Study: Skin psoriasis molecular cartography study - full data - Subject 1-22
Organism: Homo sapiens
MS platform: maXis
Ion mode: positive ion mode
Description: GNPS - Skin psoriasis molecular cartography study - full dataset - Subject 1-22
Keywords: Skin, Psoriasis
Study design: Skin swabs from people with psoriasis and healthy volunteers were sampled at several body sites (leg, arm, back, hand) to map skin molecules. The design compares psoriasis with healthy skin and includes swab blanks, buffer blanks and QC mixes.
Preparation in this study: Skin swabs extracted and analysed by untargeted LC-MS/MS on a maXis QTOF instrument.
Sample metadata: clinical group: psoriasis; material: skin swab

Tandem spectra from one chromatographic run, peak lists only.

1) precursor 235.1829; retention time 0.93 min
<pre>
86.0970/15
202.0506/2
207.0555/4
217.1066/2
219.0985/1
235.1810/100
</pre>

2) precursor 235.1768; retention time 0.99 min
<pre>
86.0962/30
198.9358/3
213.9624/4
230.9565/4
235.1807/100
</pre>

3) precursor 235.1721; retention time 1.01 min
<pre>
86.0950/100
125.0358/24
146.9838/24
161.9949/10
189.0367/26
211.0005/31
</pre>

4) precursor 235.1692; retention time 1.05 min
<pre>
86.0970/100
87.0962/30
146.0607/29
233.0743/26
</pre>

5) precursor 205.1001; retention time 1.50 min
<pre>
159.1019/3
163.0008/6
165.0768/7
170.0609/11
188.0712/100
189.0777/21
</pre>

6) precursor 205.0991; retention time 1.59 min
<pre>
128.9505/3
131.0683/5
146.0615/15
159.0932/5
170.0607/5
187.0924/5
188.0693/100
189.0712/17
205.0979/45
</pre>

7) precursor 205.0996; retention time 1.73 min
<pre>
141.0890/5
146.0630/21
159.0905/9
188.0720/100
189.0800/12
205.0966/30
</pre>

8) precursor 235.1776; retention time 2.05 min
<pre>
86.0979/24
87.1044/5
116.9851/2
125.0348/4
174.0809/4
182.9428/4
218.1340/3
219.0459/4
228.9584/3
235.1807/100
</pre>

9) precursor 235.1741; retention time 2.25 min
<pre>
86.0961/100
87.1005/24
150.9337/15
176.0851/13
189.0872/14
229.9971/17
</pre>

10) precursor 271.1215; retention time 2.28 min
<pre>
79.0058/4
177.0173/15
228.1228/31
230.1147/12
271.1194/100
</pre>

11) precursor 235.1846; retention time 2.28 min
<pre>
86.0937/100
159.8378/19
177.0708/45
218.1150/37
229.9914/34
230.9611/44
</pre>

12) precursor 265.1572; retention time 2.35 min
<pre>
166.0926/16
170.0592/8
232.0147/8
263.1345/7
265.1551/100
</pre>

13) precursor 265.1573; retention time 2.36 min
<pre>
151.0707/6
166.0863/23
247.0236/6
265.1552/100
</pre>

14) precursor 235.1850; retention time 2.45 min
<pre>
86.0969/100
125.0300/14
155.0696/32
186.0637/21
189.0409/17
206.0136/16
212.9675/20
217.0985/12
229.1544/13
</pre>

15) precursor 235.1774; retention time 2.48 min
<pre>
86.0954/11
175.0797/3
207.0688/1
213.0373/1
218.1188/1
235.1809/100
</pre>

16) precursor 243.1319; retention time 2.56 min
<pre>
86.0963/52
132.1034/81
169.0836/48
197.1299/100
198.0307/15
198.1257/19
225.1247/23
</pre>

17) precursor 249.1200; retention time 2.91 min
<pre>
123.0875/93
159.0815/75
170.0680/100
189.0963/68
191.0763/73
203.0937/45
207.1109/72
218.0960/77
231.1051/65
238.8894/97
</pre>

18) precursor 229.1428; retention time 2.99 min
<pre>
111.0439/1
151.0329/4
186.9991/5
192.1537/13
219.0381/7
229.1402/100
</pre>

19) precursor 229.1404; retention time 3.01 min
<pre>
97.9934/8
125.0979/7
167.1130/10
181.0995/8
229.1433/100
</pre>

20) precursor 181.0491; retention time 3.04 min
<pre>
93.0326/17
135.0941/10
158.9784/17
164.1323/11
181.0519/100
</pre>

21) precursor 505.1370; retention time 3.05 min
<pre>
137.0616/18
191.1439/39
202.0615/33
209.1483/100
227.0903/23
283.1076/24
291.1285/21
346.1165/23
443.1613/23
477.1536/23
</pre>

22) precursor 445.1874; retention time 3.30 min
<pre>
97.0583/13
187.0371/13
373.3188/13
374.0896/16
387.1920/10
390.9588/14
425.2039/11
443.0922/15
443.2361/10
445.1895/100
</pre>

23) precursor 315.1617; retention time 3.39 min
<pre>
107.0484/100
133.0637/37
134.0691/33
149.0628/10
177.0888/8
194.9861/17
263.0740/20
279.1550/24
284.0668/22
297.1493/52
</pre>

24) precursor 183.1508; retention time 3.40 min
<pre>
97.9679/10
156.1386/79
157.1032/9
157.1434/21
183.1500/100
</pre>

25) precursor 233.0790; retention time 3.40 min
<pre>
86.0972/14
154.0985/6
171.1008/5
192.9409/3
217.1045/4
233.0789/100
</pre>

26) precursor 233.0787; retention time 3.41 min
<pre>
86.0961/5
168.9440/3
177.0041/3
217.1103/2
233.0786/100
</pre>

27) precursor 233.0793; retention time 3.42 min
<pre>
86.0975/5
117.0911/2
179.9501/2
191.1048/2
211.9593/2
217.1040/3
222.1106/3
233.0783/100
</pre>

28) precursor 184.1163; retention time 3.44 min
<pre>
81.0711/26
95.0166/20
97.9723/20
157.1426/17
159.9696/36
161.1003/75
162.1006/18
165.0868/20
179.1104/20
184.1174/100
</pre>

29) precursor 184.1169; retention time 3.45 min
<pre>
113.9607/10
143.0871/10
161.1001/34
162.0990/17
163.1129/12
175.0225/9
179.1124/14
179.9536/12
181.1331/9
184.1184/100
</pre>

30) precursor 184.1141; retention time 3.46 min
<pre>
97.9680/39
119.0547/27
125.0982/19
156.1352/34
159.9666/42
161.0995/80
162.0998/31
179.1055/46
180.1176/13
184.1154/100
</pre>

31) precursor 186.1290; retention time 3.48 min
<pre>
79.0049/9
84.9577/16
107.0547/10
139.1143/11
145.1049/38
157.1426/12
163.1137/100
164.1021/13
181.1281/43
186.1295/49
</pre>

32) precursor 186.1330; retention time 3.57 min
<pre>
85.0658/14
99.0620/8
127.0901/8
128.1007/10
153.9572/9
163.0041/9
163.1145/81
169.1149/10
181.1246/30
186.1302/100
</pre>

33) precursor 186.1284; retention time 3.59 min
<pre>
89.0401/7
93.0355/10
127.0950/10
142.0901/11
161.0978/8
163.1141/89
167.1023/7
177.0191/9
181.1249/38
186.1293/100
</pre>

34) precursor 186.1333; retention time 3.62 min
<pre>
75.0267/11
77.0262/14
93.0396/14
99.0649/12
127.0975/9
145.1044/23
163.1136/59
164.1205/30
181.1225/57
186.1330/100
</pre>

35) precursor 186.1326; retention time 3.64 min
<pre>
75.0274/9
93.0331/12
98.9654/15
103.0563/12
127.0895/9
146.9719/12
163.1166/100
164.1165/38
181.1289/27
186.1305/86
</pre>

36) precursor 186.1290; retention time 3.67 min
<pre>
99.0653/11
114.9714/8
127.0928/9
145.1049/16
163.1164/47
169.0819/9
181.0181/8
181.1271/34
182.1295/13
186.1306/100
</pre>

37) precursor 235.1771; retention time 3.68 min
<pre>
86.0977/81
105.0724/67
188.1504/100
199.9701/51
225.0463/45
229.9998/47
</pre>

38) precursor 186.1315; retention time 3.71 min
<pre>
95.0215/10
97.0445/14
127.0904/7
135.0816/7
161.0936/9
163.1151/95
180.0123/8
181.1269/52
182.1190/9
186.1312/100
</pre>

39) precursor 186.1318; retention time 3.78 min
<pre>
107.0530/12
127.0905/20
145.1113/13
163.1165/100
164.1174/17
168.1158/11
170.0864/10
181.1252/62
182.1304/12
186.1310/73
</pre>

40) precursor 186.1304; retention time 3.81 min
<pre>
101.0454/5
127.0968/5
145.1090/9
146.1075/5
163.1152/100
164.1183/12
167.0682/4
181.0980/5
181.1273/41
186.1294/77
</pre>

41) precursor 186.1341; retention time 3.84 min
<pre>
145.1013/10
163.1141/100
164.1169/4
168.1716/4
181.1279/7
182.1283/9
186.1311/48
</pre>

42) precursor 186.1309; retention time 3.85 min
<pre>
97.0461/14
120.0449/6
127.0945/16
145.1100/4
163.1153/100
164.1098/7
165.1240/6
180.0146/4
181.1305/47
186.1308/87
</pre>

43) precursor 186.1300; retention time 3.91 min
<pre>
89.0390/5
116.9706/5
145.1057/25
146.1043/6
153.0567/6
163.1161/89
164.1109/13
169.0838/5
181.1246/34
186.1314/100
</pre>

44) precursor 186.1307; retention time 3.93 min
<pre>
79.0220/8
100.0767/7
121.0672/9
135.0881/7
139.0715/6
145.1049/19
163.1149/100
164.1253/16
181.1251/73
186.1287/90
</pre>

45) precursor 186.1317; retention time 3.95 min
<pre>
84.9584/4
93.0373/4
99.0671/4
102.9705/6
145.1042/12
146.1055/10
163.1161/100
164.1172/12
181.1225/17
186.1316/63
</pre>

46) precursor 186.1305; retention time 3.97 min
<pre>
88.0230/4
93.0610/7
97.0463/8
127.0944/6
135.0836/7
143.0858/6
163.1135/100
164.1172/11
181.1249/25
186.1328/85
</pre>

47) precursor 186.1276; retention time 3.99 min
<pre>
75.0258/9
79.0217/12
107.0525/5
117.9856/6
127.0939/13
145.1017/8
163.1164/100
164.1160/19
181.1253/24
186.1312/70
</pre>

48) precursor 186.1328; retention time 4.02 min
<pre>
99.0603/10
127.0926/12
128.0972/8
145.1058/17
163.1161/98
164.1146/26
177.0132/11
181.1278/41
182.1246/12
186.1326/100
</pre>

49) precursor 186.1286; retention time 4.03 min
<pre>
79.0226/7
127.0938/6
145.1066/13
146.1083/5
163.1148/100
164.1165/19
181.1279/44
181.9558/5
182.1319/6
186.1309/81
</pre>

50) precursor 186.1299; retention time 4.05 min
<pre>
97.0490/4
117.9836/5
123.0781/5
125.0354/5
127.0952/8
145.1045/6
163.1152/96
164.1177/9
181.1266/31
186.1312/100
</pre>

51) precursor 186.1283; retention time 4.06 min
<pre>
95.0181/5
99.0622/11
118.0717/5
127.0918/13
145.1047/10
163.1151/81
164.1185/7
181.1245/32
181.9549/6
186.1319/100
</pre>

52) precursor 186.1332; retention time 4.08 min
<pre>
89.0443/5
103.0549/4
117.0761/6
145.1060/4
145.9330/4
163.1155/100
164.1192/7
165.1163/5
181.1274/38
186.1301/76
</pre>

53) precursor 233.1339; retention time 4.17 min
<pre>
86.0983/42
203.1143/13
206.0972/12
218.1145/35
233.1325/100
</pre>

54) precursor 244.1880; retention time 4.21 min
<pre>
128.1097/29
142.1625/13
198.1830/21
222.0362/17
225.1204/17
226.1820/100
226.2189/19
227.0338/6
227.1814/32
240.9303/14
</pre>

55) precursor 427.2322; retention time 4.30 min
<pre>
95.0916/12
273.1595/11
285.0823/15
286.1075/15
299.1483/14
329.9937/11
349.2420/12
387.2083/14
393.1328/13
427.2259/100
</pre>

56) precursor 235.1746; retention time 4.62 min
<pre>
86.0977/100
87.0975/23
</pre>

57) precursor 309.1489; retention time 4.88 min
<pre>
107.0507/19
108.0526/18
147.0438/17
157.1030/17
167.0860/16
179.0845/16
249.1327/17
253.0922/18
307.1504/16
309.1520/100
</pre>

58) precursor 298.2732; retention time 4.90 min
<pre>
161.1304/13
191.0687/20
250.2520/13
257.2614/15
261.1125/16
262.2489/17
280.2600/100
281.1969/16
281.2672/67
298.2776/57
</pre>

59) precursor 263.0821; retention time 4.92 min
<pre>
125.0967/11
137.0573/4
198.9615/14
206.0804/9
207.1023/12
235.1068/2
235.8329/4
236.0857/8
237.0201/8
263.0788/100
</pre>

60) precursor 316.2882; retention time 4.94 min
<pre>
197.1973/11
214.2115/7
250.2597/25
260.2298/9
262.2552/8
263.2398/16
280.2609/100
281.2580/18
298.2752/23
299.2731/7
</pre>

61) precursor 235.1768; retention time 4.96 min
<pre>
86.0996/100
140.0696/45
199.1295/39
212.9503/45
</pre>

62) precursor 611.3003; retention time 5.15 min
<pre>
211.0953/8
287.1096/6
323.1752/7
330.2726/10
337.1524/5
411.1797/5
416.2357/7
437.1975/14
453.3206/6
611.3026/100
</pre>

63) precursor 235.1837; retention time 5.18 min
<pre>
86.0985/100
158.0217/32
212.9675/29
229.9976/26
</pre>

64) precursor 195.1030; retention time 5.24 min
<pre>
95.0456/5
123.0880/17
167.0663/63
168.0685/17
188.9664/12
195.1013/100
</pre>

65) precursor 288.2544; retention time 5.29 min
<pre>
106.0866/38
107.0893/14
141.0954/22
162.0463/13
223.1661/13
227.1997/29
268.2611/27
269.2588/38
286.0453/15
288.2504/100
</pre>

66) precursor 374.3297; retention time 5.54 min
<pre>
119.0488/4
237.1122/3
255.2312/100
256.2367/14
317.9997/3
</pre>

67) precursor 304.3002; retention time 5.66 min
<pre>
91.0550/10
212.2430/10
213.2434/4
256.1055/3
284.1374/3
284.2234/3
284.2828/6
285.2928/9
302.3045/22
304.2957/100
</pre>

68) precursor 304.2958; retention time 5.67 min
<pre>
91.0527/13
190.8476/9
212.2393/18
222.1404/5
254.2800/14
284.2934/6
302.3020/18
304.2971/100
</pre>

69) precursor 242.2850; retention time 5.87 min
<pre>
241.1113/9
241.1961/5
242.1080/17
242.2822/100
</pre>

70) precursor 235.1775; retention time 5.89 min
<pre>
86.0389/2
86.0966/16
95.0883/3
119.0477/3
212.9907/4
235.1812/100
</pre>

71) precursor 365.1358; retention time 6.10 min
<pre>
101.1277/100
175.1313/80
184.1057/41
209.0749/75
267.2281/43
309.1812/42
328.2857/78
363.2526/90
</pre>

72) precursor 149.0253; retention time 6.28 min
<pre>
121.0270/12
149.0243/100
</pre>

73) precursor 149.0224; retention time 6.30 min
<pre>
148.0860/17
149.0249/100
149.1056/5
</pre>

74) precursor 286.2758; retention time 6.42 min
<pre>
133.0497/13
153.0957/8
177.0790/11
253.1054/8
265.2621/8
267.2370/9
267.2541/10
269.2530/5
284.3260/7
286.2787/100
</pre>

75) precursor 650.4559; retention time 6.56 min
<pre>
283.2024/7
307.1382/5
334.2273/5
348.2993/5
381.2200/5
447.3311/7
457.2208/5
489.3791/5
557.3528/5
650.4542/100
</pre>

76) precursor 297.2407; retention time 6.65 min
<pre>
127.0727/8
197.0099/6
236.0956/6
253.2542/9
263.0800/7
281.1352/9
281.2547/5
297.2373/100
</pre>

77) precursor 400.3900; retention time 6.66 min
<pre>
296.2927/3
311.2943/100
312.2961/24
313.2978/4
</pre>

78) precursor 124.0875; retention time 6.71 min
<pre>
107.0833/8
124.0886/100
</pre>

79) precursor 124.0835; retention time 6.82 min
<pre>
123.0928/21
124.0407/13
124.0875/100
</pre>

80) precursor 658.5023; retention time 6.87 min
<pre>
117.0905/23
167.1062/17
221.1404/39
228.2450/21
235.1957/18
387.2537/19
441.2732/18
640.4849/22
642.4731/37
658.5121/100
</pre>

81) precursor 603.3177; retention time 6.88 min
<pre>
91.0557/5
303.1820/5
307.2355/5
473.2653/5
483.3788/8
484.3693/6
523.3937/11
523.4296/8
566.4752/5
603.3176/100
</pre>

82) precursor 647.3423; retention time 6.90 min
<pre>
107.0848/2
149.0896/2
153.0943/2
171.1035/2
469.3600/2
527.3977/11
528.3937/3
567.4365/3
571.3571/2
647.3436/100
</pre>

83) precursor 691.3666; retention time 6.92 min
<pre>
241.0426/2
281.0865/2
387.2908/2
447.0605/2
467.3219/2
571.4186/13
572.4290/4
611.4122/2
611.4628/2
691.3679/100
</pre>

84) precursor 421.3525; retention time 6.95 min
<pre>
89.0589/21
105.0691/21
133.0833/24
171.1425/25
173.1327/33
227.2307/22
283.2040/24
284.1677/20
419.3123/19
421.3566/100
</pre>

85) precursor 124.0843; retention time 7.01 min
<pre>
123.0947/5
124.0356/12
124.0879/100
124.2660/3
</pre>

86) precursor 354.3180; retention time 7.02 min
<pre>
81.0746/9
97.0450/9
113.0776/7
129.0734/15
148.0898/8
313.2873/20
331.3040/100
332.3073/26
349.3150/7
354.3190/80
</pre>

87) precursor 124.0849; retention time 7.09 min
<pre>
107.0926/5
124.0877/100
</pre>

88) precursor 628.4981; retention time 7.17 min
<pre>
133.0909/6
177.1143/6
197.2283/6
221.1414/4
415.2527/8
611.4761/19
612.4796/16
625.4539/7
626.4497/6
628.5055/100
</pre>

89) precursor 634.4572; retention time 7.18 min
<pre>
133.0864/4
297.1271/3
396.3522/3
407.3391/4
409.0008/3
422.2145/3
428.3059/3
507.2976/3
631.4173/3
634.4611/100
</pre>

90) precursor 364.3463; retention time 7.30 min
<pre>
89.0581/8
139.1479/7
151.0986/11
181.1088/5
183.1094/7
186.9285/10
197.2338/9
285.2827/6
347.3156/100
348.3095/14
</pre>

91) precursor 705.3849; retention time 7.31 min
<pre>
89.0604/2
125.1340/2
239.0928/2
250.1122/2
297.2585/2
357.2921/2
585.4302/4
586.4384/8
703.3072/2
705.3834/100
</pre>

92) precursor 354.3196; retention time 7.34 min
<pre>
99.0639/10
147.0827/8
149.0976/8
313.2894/26
314.3071/8
331.3026/100
332.3035/31
333.2970/8
349.3187/8
354.3173/81
</pre>

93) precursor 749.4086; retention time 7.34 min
<pre>
115.0801/3
177.1243/2
268.1201/2
629.4656/14
630.4534/4
648.4725/6
649.4784/5
669.5098/3
747.4814/3
749.4055/100
</pre>

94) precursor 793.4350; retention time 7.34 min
<pre>
194.1529/4
219.1293/4
239.0867/4
259.1023/6
629.4552/5
673.4849/18
692.4989/5
693.5141/7
714.5376/5
793.4342/100
</pre>

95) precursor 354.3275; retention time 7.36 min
<pre>
85.0470/6
117.0726/9
139.0738/10
147.0896/6
295.2859/6
313.2957/11
331.3045/100
332.3068/34
349.3074/6
350.3182/8
</pre>

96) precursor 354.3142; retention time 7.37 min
<pre>
90.0426/16
95.0190/12
99.0643/31
145.1064/12
209.0816/15
331.3025/88
332.3045/35
337.3341/14
350.3105/21
354.3193/100
</pre>

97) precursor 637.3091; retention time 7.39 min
<pre>
283.1136/6
337.0225/18
393.0891/12
469.1107/13
525.1806/28
526.1749/8
581.2404/40
582.2458/16
635.4395/10
637.3093/100
</pre>

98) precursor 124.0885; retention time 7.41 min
<pre>
123.0902/7
124.0383/13
124.0864/100
</pre>

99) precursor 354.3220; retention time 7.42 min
<pre>
109.0489/5
117.0774/6
131.0886/6
148.0919/5
313.2949/14
331.3004/100
332.3031/18
333.3046/14
349.3079/6
354.3188/90
</pre>

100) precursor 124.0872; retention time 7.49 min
<pre>
84.0460/10
124.0876/100
</pre>

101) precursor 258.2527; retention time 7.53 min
<pre>
89.0596/45
97.0651/43
101.0607/58
111.0828/47
117.0937/46
159.1404/36
167.1488/60
173.1514/40
205.1813/40
258.2566/100
</pre>

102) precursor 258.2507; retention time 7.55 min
<pre>
90.0652/82
103.0735/65
124.1248/64
129.0905/71
178.1647/74
201.0332/23
201.1821/77
201.9175/38
202.0777/22
258.2487/100
</pre>

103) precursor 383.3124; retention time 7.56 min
<pre>
152.1150/15
281.8004/6
282.1831/7
336.2425/19
365.2424/6
381.1655/12
381.2762/4
381.3337/8
383.3175/100
</pre>

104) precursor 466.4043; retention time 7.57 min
<pre>
133.0879/29
141.1622/15
157.0867/17
177.1184/17
239.1476/73
240.1561/22
299.2919/16
449.3822/100
464.3112/21
466.4069/24
</pre>

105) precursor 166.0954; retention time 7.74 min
<pre>
124.0884/100
</pre>

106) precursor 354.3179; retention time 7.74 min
<pre>
97.0485/5
99.0648/7
113.0782/6
293.2692/5
313.2971/17
314.2940/13
331.3000/71
332.3109/11
333.2936/8
354.3181/100
</pre>

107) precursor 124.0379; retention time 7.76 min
<pre>
123.0922/11
123.8310/1
124.0361/17
124.0872/100
</pre>

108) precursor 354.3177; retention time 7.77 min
<pre>
96.0212/5
131.0903/8
135.0833/4
230.1430/8
313.2940/21
331.3041/78
332.3065/21
333.3008/8
349.3099/11
354.3186/100
</pre>

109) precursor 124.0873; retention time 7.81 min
<pre>
115.9602/2
124.0891/100
</pre>

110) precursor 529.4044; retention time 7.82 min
<pre>
168.0380/5
175.1509/5
187.1479/11
241.1404/5
357.2348/4
408.3383/8
449.3500/5
467.3521/14
526.4579/4
529.4057/100
</pre>

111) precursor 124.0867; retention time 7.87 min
<pre>
123.0927/13
124.0378/4
124.0878/100
124.1235/2
</pre>

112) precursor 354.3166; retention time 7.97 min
<pre>
131.0898/6
147.0866/5
153.1693/5
179.1404/4
313.2945/23
314.2946/5
329.2811/5
331.3024/100
332.3039/26
354.3214/100
</pre>

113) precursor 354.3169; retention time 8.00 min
<pre>
97.0475/4
99.0622/5
139.1472/4
313.2918/18
314.2932/4
331.3032/91
332.3039/38
333.3059/3
349.3127/9
354.3191/100
</pre>

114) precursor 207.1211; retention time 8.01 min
<pre>
146.0537/9
148.0887/11
165.1131/29
166.0963/12
166.1200/7
167.0898/7
207.1240/100
</pre>

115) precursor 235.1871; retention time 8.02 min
<pre>
86.0944/100
151.9390/32
201.1283/44
</pre>

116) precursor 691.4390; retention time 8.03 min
<pre>
195.1009/4
209.0827/4
210.0842/4
435.2068/5
503.3385/4
505.3523/4
506.3525/4
688.4476/4
689.4611/11
691.4390/100
</pre>

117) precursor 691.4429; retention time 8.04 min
<pre>
209.0801/12
210.0801/7
211.0956/6
227.1318/5
253.1565/7
415.2299/6
503.3419/10
505.3432/14
689.4765/6
691.4401/100
</pre>

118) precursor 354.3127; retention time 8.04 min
<pre>
99.0632/17
113.0802/6
131.0949/10
227.1793/7
295.2806/10
313.2945/29
331.3044/100
332.3081/25
333.3011/7
349.3187/14
</pre>
